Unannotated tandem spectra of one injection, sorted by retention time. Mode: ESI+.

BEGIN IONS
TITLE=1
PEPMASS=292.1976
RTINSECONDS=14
116.0695 11
118.0861 100
119.0897 6
130.0963 12
158.0907 7
169.9848 6
175.1182 64
176.1212 4
END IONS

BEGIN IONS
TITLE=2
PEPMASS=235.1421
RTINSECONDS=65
72.0817 5
93.0456 11
110.0711 100
111.0757 4
120.0555 4
120.0814 5
164.1170 8
166.0614 8
178.1358 13
END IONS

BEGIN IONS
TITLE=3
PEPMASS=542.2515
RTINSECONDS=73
72.0810 4
129.1032 6
136.0754 40
147.1113 6
173.0547 8
178.0856 11
201.0884 4
223.1071 100
224.1102 16
234.1452 14
235.1463 5
245.0749 6
251.1024 21
272.1263 8
302.0965 15
345.1783 8
362.2024 4
373.1337 6
433.2419 7
END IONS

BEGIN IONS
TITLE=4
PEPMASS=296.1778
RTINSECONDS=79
84.0814 10
86.0987 5
91.0550 15
119.0486 21
120.0799 4
129.1012 11
130.0852 26
136.0751 100
137.0774 8
147.0423 4
147.1120 22
244.1656 25
END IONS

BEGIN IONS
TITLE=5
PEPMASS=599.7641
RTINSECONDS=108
130.0489 5
136.0753 100
137.0784 8
175.0704 9
203.0654 8
223.1069 4
234.1422 11
235.1458 7
302.0977 11
344.1903 5
345.1772 7
348.1173 16
362.1993 7
366.1295 7
373.1327 7
433.2414 5
END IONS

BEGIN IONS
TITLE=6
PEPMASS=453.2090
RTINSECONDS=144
70.0661 7
120.0804 100
121.0838 12
129.0645 5
136.0758 4
140.0814 4
158.0911 8
173.0547 8
175.1183 18
177.1017 60
178.1054 9
205.0970 20
244.0910 6
255.1447 41
256.1480 7
272.1712 12
288.0816 12
343.2074 24
344.2122 5
359.1177 8
END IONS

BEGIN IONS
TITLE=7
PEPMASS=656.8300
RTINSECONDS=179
155.0805 15
187.1059 25
201.1236 19
213.0869 14
214.1192 13
215.1386 100
216.1420 14
242.1493 12
244.0915 11
295.1030 31
313.1121 34
331.1255 30
342.1292 23
398.2036 13
416.2136 18
426.2000 12
444.2083 15
484.2772 14
542.7883 33
543.2916 32
550.2715 25
550.7726 11
END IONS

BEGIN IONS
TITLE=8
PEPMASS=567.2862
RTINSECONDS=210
110.0710 7
136.0753 100
137.0789 8
166.0612 7
193.0970 6
207.1229 10
209.1036 5
221.0923 8
235.1185 32
236.1208 5
265.1183 27
266.1219 4
292.1293 8
293.1127 11
306.1566 7
340.1984 14
350.1342 9
350.1825 4
419.2412 4
437.2510 24
438.2546 6
END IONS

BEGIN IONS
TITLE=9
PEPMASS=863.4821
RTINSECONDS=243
70.0651 5
169.1339 11
187.1073 100
188.1115 9
197.1269 5
227.1020 7
310.2115 7
383.2299 22
384.2292 5
496.3115 7
509.7504 14
510.2557 10
550.2964 5
559.2847 22
559.7894 12
615.8253 10
616.3322 9
621.3311 5
672.3694 6
672.8755 6
792.4009 15
793.4070 7
END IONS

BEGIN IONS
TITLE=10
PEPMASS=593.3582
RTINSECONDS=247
343.1652 100
344.1708 28
466.2331 7
467.2391 8
468.2478 6
469.2526 4
570.2426 8
591.3181 14
END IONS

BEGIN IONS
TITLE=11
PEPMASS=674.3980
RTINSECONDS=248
86.0970 7
157.1331 4
187.1442 37
188.1460 4
215.1382 18
227.1408 4
286.1755 10
319.2392 5
337.2522 26
444.2116 4
462.2674 100
463.2715 16
480.2777 16
498.2886 5
END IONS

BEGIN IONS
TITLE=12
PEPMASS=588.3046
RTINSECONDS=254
86.0971 20
199.1802 15
201.1232 77
202.1269 7
227.1741 9
229.1180 100
230.1213 13
245.1852 18
342.2029 41
343.1624 5
343.2035 12
455.2839 7
END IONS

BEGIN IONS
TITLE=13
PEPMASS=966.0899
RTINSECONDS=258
86.0971 24
200.1034 23
201.1233 57
244.1644 100
296.1968 100
297.1987 25
314.2073 50
325.1879 23
357.2514 35
385.2460 83
470.3318 23
513.3016 42
514.3052 23
524.2834 24
623.3493 29
627.3505 27
708.4023 23
726.4162 48
727.4192 25
736.4385 24
839.5027 53
966.0884 91
END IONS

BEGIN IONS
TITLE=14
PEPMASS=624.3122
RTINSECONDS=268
477.9894 4
540.0063 11
622.0297 100
END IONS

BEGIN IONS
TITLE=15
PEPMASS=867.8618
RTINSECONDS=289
104.0526 7
120.0784 4
128.1062 5
173.1284 100
174.1316 10
201.1231 44
202.1263 5
351.1142 5
362.1019 19
449.1669 4
452.1650 7
481.1755 4
567.1913 11
680.2770 7
767.8083 5
768.3059 6
768.8134 4
827.3432 12
828.3441 5
867.8650 11
END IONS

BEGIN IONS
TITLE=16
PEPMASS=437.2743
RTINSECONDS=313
105.0702 4
147.1163 7
159.1155 6
161.1338 7
199.1498 9
213.1669 7
227.1792 8
245.1518 11
355.2619 100
356.2689 23
357.2677 6
389.1492 6
393.1553 5
405.1525 6
407.1673 18
408.1706 5
409.1820 55
410.1862 16
425.1824 9
427.1908 37
428.1971 13
429.2007 5
END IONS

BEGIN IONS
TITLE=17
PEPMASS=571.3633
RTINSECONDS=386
151.0714 6
175.0741 7
216.0777 31
217.0859 100
218.0866 14
247.0958 45
248.0991 5
291.0876 25
297.2059 16
313.2754 6
449.1941 11
496.3542 53
497.3592 15
END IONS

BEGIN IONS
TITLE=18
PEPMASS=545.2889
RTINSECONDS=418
172.9494 7
173.0215 6
176.9911 7
195.0020 15
207.9985 15
210.9687 5
228.9772 13
308.9435 6
326.9549 6
341.3047 100
342.3078 28
364.9783 6
421.2058 8
443.2540 18
459.2176 7
461.2656 63
462.2650 12
477.2286 66
478.2299 16
495.2388 31
496.2429 10
534.2524 12
END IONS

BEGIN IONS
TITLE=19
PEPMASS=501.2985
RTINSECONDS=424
120.9672 10
145.9985 5
154.9441 5
195.0048 12
228.9768 9
308.9423 11
341.3061 39
342.3115 8
364.9689 7
443.2577 14
461.2647 100
462.2632 11
477.2307 20
478.2324 7
495.2400 17
END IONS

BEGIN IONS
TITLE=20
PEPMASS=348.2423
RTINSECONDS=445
81.0700 4
112.0289 11
131.0009 21
135.1175 7
149.0119 26
167.0228 8
223.0477 14
230.1346 7
237.2222 6
293.1803 19
311.1890 100
312.1936 12
329.1999 66
330.2040 12
END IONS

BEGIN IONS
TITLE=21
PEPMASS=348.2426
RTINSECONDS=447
93.0694 5
95.0867 7
112.0273 9
131.0003 22
149.0116 17
167.0221 7
223.0468 6
293.1766 16
311.1892 100
312.1897 17
329.1991 41
330.2021 11
END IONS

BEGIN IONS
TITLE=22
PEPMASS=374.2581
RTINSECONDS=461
81.0718 10
95.0873 12
107.0850 4
131.0016 13
149.0122 24
167.0229 23
197.1180 8
206.1229 4
263.2369 11
319.1954 16
320.2024 7
335.1924 4
337.2041 100
338.2083 23
339.2092 4
355.2176 17
356.2149 5
END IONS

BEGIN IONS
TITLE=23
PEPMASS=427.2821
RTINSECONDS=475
116.0694 7
130.0519 7
186.9432 5
311.2941 40
427.2831 100
END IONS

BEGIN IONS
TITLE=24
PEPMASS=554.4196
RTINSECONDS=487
112.0283 11
131.0010 5
149.0109 10
167.0217 5
207.1319 11
223.0495 11
244.1501 46
321.2112 10
339.2213 56
339.2892 5
340.2225 12
357.2305 24
358.2354 4
376.2731 100
376.7752 57
377.2774 12
378.2729 6
395.2465 8
413.2521 5
END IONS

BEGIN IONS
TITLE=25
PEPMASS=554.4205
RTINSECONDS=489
112.0267 9
131.0006 9
149.0125 14
167.0240 7
207.1325 17
223.0500 21
244.1487 41
265.2510 5
321.2054 9
339.2215 49
339.2914 5
340.2222 10
357.2292 18
358.2393 7
376.2721 100
376.7748 43
377.2772 18
395.2423 5
413.2568 8
551.6320 9
END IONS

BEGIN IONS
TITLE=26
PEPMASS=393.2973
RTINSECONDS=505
116.9713 7
116.9842 9
118.9796 6
131.0016 10
142.9999 15
148.9633 16
153.0208 8
158.9935 11
167.0360 6
173.0097 15
174.9901 34
177.0045 12
184.9869 7
185.0121 6
189.0056 31
191.0134 6
199.0008 8
199.0230 6
217.0391 7
327.1620 10
329.1769 7
393.2987 100
END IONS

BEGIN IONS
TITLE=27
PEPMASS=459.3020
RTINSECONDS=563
147.1153 8
159.0205 12
235.0517 83
236.0549 10
291.1130 100
292.1196 8
347.1743 97
348.1800 26
END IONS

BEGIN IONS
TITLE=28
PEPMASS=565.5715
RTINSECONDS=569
281.2943 12
282.2782 83
283.2817 19
299.3060 20
300.3119 4
309.3268 14
310.3107 100
311.3145 10
327.3369 16
565.5687 9
END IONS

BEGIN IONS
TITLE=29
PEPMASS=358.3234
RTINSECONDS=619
161.0945 6
162.0961 5
203.1420 10
205.1572 8
217.1706 5
219.1747 100
220.1753 16
273.2204 22
343.2990 19
END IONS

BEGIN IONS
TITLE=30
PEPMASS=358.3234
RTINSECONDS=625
161.0978 6
163.1126 4
203.1420 15
205.1588 8
219.1732 100
220.1782 15
273.2227 14
343.2988 16
344.3041 5
END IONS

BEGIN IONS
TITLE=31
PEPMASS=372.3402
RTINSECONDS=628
119.0845 4
147.1178 4
173.1350 4
217.1586 23
218.1601 7
233.1895 100
234.1942 17
END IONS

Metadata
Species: Mus musculus
Acquired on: impact
Study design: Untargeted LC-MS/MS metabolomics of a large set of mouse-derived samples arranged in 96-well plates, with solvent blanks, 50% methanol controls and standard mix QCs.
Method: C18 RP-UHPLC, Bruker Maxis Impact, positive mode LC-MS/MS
